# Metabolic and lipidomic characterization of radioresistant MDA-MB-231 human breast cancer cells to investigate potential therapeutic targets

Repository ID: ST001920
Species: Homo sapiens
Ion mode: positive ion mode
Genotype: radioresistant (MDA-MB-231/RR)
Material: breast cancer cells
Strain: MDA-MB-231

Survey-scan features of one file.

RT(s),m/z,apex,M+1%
96,641.8,2.1e4,-
96,1169.4,2.1e4,-
96,840.4,2.1e4,-
96,795.2,2.0e4,-
96,1008.1,2.0e4,-
96,785.8,3.6e4,-
96,611.9,3.2e4,-
96,775.0,3.1e4,-
96,607.7,3.0e4,-
96,704.3,2.8e4,-
96,625.0,2.6e4,-
96,641.1,2.6e4,-
96,607.0,2.5e4,-
96,897.2,2.4e4,60
96,1033.7,2.4e4,-
96,1072.6,2.2e4,-
96,622.4,2.0e4,-
96,684.8,2.1e4,-
97,610.9,4.0e4,-
97,833.0,3.4e4,67
97,814.8,2.9e4,-
97,1041.7,2.5e4,-
97,703.2,2.5e4,-
97,484.9,2.4e4,-
97,676.8,2.3e4,-
97,1040.0,2.0e4,79
97,985.4,3.7e4,-
97,579.2,2.9e4,57
97,1169.6,2.1e4,-
97,592.9,3.5e4,-
97,609.4,3.2e4,-
97,733.5,3.6e4,-
97,1035.8,3.2e4,-
97,626.8,3.2e4,-
97,607.2,2.5e4,-
97,686.5,2.2e4,-
97,630.9,2.1e4,-
97,1043.6,2.1e4,58
97,564.0,2.1e4,-
97,706.6,2.1e4,-
97,596.1,2.0e4,-
97,622.8,2.0e4,-
97,810.5,3.4e4,-
97,564.2,3.3e4,-
97,826.1,2.4e4,-
97,835.3,2.3e4,-
97,537.3,2.1e4,-
97,804.9,3.6e4,-
97,576.6,3.1e4,-
97,831.9,2.4e4,-
97,774.5,3.1e4,-
97,522.3,2.3e4,-
97,687.2,2.2e4,-
97,984.6,2.0e4,-
97,812.4,1.9e4,-
97,532.2,4.2e4,-
97,799.5,3.4e4,-
97,685.5,2.1e4,-
97,1033.3,2.0e4,-
97,766.3,2.0e4,-
98,627.0,2.5e4,-
98,1170.3,2.1e4,-
98,814.7,3.1e4,-
98,744.5,2.4e4,-
98,798.6,2.4e4,-
98,769.4,2.2e4,-
98,1042.3,2.1e4,-
98,684.3,2.0e4,-
98,789.6,3.5e4,-
98,896.6,3.1e4,-
98,986.5,2.4e4,88
98,590.9,2.1e4,-
98,734.1,2.1e4,-
98,825.5,2.0e4,-
98,508.6,2.5e4,-
98,1170.3,2.3e4,-
98,480.6,2.2e4,-
98,706.5,2.1e4,-
98,537.1,2.1e4,-
98,686.9,2.0e4,-
98,746.6,3.8e4,-
98,504.6,3.1e4,-
98,703.4,2.4e4,-
98,1168.2,2.0e4,-
98,833.9,3.3e4,-
98,625.4,2.2e4,-
98,830.5,2.1e4,-
98,756.7,2.0e4,-
98,768.1,2.1e4,-
98,775.7,2.1e4,-
98,407.0,2.0e4,-
99,734.5,3.9e4,45
99,704.6,3.7e4,-
99,746.6,3.0e4,-
99,808.8,2.6e4,-
99,1169.6,2.6e4,-
99,836.2,2.1e4,-
99,830.2,2.0e4,-
99,627.2,2.8e4,-
99,614.9,2.6e4,-
99,624.2,2.5e4,-
99,797.8,2.4e4,-
99,596.7,2.1e4,-
99,1036.5,3.6e4,-
99,1014.7,2.9e4,-
99,508.6,2.5e4,-
99,748.3,2.2e4,-
99,835.3,2.1e4,-
99,685.1,2.0e4,-
99,780.5,2.0e4,-
99,1010.2,3.9e4,-
99,564.2,2.5e4,-
99,944.1,2.1e4,-
99,703.7,2.6e4,-
99,1039.5,2.3e4,-
99,616.9,2.2e4,-
99,773.0,2.1e4,-
99,766.4,2.0e4,-
99,757.8,1.9e4,-
99,592.8,3.9e4,-
99,834.1,2.1e4,-
99,746.5,3.7e4,-
99,815.6,2.9e4,-
99,792.2,2.5e4,-
99,590.5,2.2e4,-
99,654.7,2.1e4,-
99,599.3,2.1e4,-
100,733.1,3.4e4,-
100,684.2,2.5e4,65
100,577.8,2.4e4,-
100,920.5,2.2e4,-
100,719.5,2.2e4,-
100,809.7,2.2e4,-
100,522.4,2.1e4,-
100,731.9,2.0e4,-
100,985.3,3.4e4,-
100,720.7,3.1e4,-
100,576.9,2.8e4,-
100,776.2,2.7e4,-
100,809.4,2.5e4,-
100,842.0,2.1e4,-
100,796.3,2.1e4,-
100,776.9,2.1e4,-
100,1037.9,2.0e4,-
100,768.5,3.6e4,-
100,594.4,3.1e4,-
100,684.0,2.7e4,-
100,625.9,2.1e4,-
100,790.3,2.9e4,-
100,768.4,2.7e4,-
100,783.6,2.5e4,-
100,835.2,2.0e4,-
100,576.3,3.0e4,-
100,686.0,2.5e4,-
100,848.5,2.3e4,51
100,1034.9,2.3e4,-
100,754.5,2.1e4,-
100,817.6,2.8e4,-
100,625.2,2.6e4,-
100,763.0,2.6e4,-
100,1015.3,2.2e4,-
100,537.2,2.1e4,-
100,1037.6,2.0e4,-
100,563.2,4.0e4,-
100,576.0,3.0e4,-
100,1034.6,2.8e4,-
100,824.9,2.5e4,-
100,1069.1,2.4e4,-
100,565.1,2.1e4,-
100,485.0,2.0e4,-
100,578.7,4.1e4,-
100,532.1,3.8e4,41
100,703.5,3.2e4,-
100,832.2,2.8e4,-
100,897.0,2.4e4,61
100,807.2,2.1e4,-
100,703.8,2.0e4,-
101,815.3,3.5e4,-
101,799.2,3.0e4,-
101,783.0,2.2e4,-
101,793.3,2.1e4,-
101,692.8,2.0e4,-
101,592.2,2.0e4,-
101,586.2,3.8e4,-
101,798.7,3.1e4,-
101,797.3,2.8e4,-
101,718.4,2.7e4,-
101,1168.5,2.3e4,-
101,612.4,2.3e4,-
101,675.7,2.1e4,-
101,750.3,2.1e4,-
101,562.6,2.0e4,-
101,1009.9,3.7e4,-
101,706.3,2.8e4,-
101,798.5,2.7e4,-
101,1036.8,2.6e4,-
101,772.8,2.1e4,-
101,833.0,2.9e4,-
101,812.1,2.1e4,-
101,747.5,2.0e4,-
